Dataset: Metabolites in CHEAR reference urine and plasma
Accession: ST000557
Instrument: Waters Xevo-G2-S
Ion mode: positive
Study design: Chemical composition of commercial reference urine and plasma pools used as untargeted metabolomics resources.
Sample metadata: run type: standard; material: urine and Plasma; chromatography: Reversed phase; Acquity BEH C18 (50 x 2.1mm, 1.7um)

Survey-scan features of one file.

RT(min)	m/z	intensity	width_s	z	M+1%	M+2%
3.85	264.937	2.5e2	7	-	-	-
3.85	172.963	2.3e2	11	-	-	-
3.87	118.087	5.0e2	4	-	-	-
3.87	122.547	3.7e2	5	-	-	-
3.87	261.130	2.3e2	15	-	-	-
3.87	370.838	2.2e2	7	-	-	-
3.87	292.017	1.2e2	9	-	-	-
3.88	172.958	3.3e2	21	-	-	-
3.88	81.523	1.4e2	13	-	-	-
3.88	168.016	1.3e2	11	-	-	-
3.90	258.884	5.1e2	11	-	-	-
3.90	392.812	4.2e2	18	-	-	-
3.90	130.961	4.0e2	6	-	-	-
3.90	253.065	3.6e2	11	-	-	-
3.90	251.185	3.0e2	6	-	-	-
3.90	392.827	2.8e2	27	-	-	-
3.90	304.880	2.8e2	16	-	-	-
3.90	258.905	2.2e2	6	-	-	-
3.90	176.970	2.1e2	7	-	-	-
3.90	449.808	1.9e2	13	-	-	-
3.90	494.786	1.3e2	10	-	-	-
3.92	144.987	3.0e2	8	-	-	-
3.92	187.959	2.9e2	18	-	-	-
3.92	257.927	2.4e2	10	-	-	-
3.92	301.897	1.6e2	6	-	-	-
3.94	135.988	4.7e2	10	-	-	-
3.94	556.246	4.3e2	7	-	-	-
3.94	564.321	4.2e2	7	-	-	-
3.94	293.851	2.8e2	10	-	-	-
3.94	224.128	2.7e2	34	-	-	-
3.94	154.987	2.4e2	10	-	-	-
3.94	308.891	2.4e2	7	-	-	-
3.94	174.964	2.2e2	21	-	-	-
3.94	316.916	1.7e2	7	-	-	-
3.95	144.993	3.0e2	8	-	-	-
3.95	547.327	2.9e2	5	-	-	-
3.95	286.916	2.4e2	9	-	-	-
3.95	200.988	2.2e2	12	-	-	-
3.95	293.846	1.7e2	5	-	-	-
3.97	279.906	1.7e2	9	-	-	-
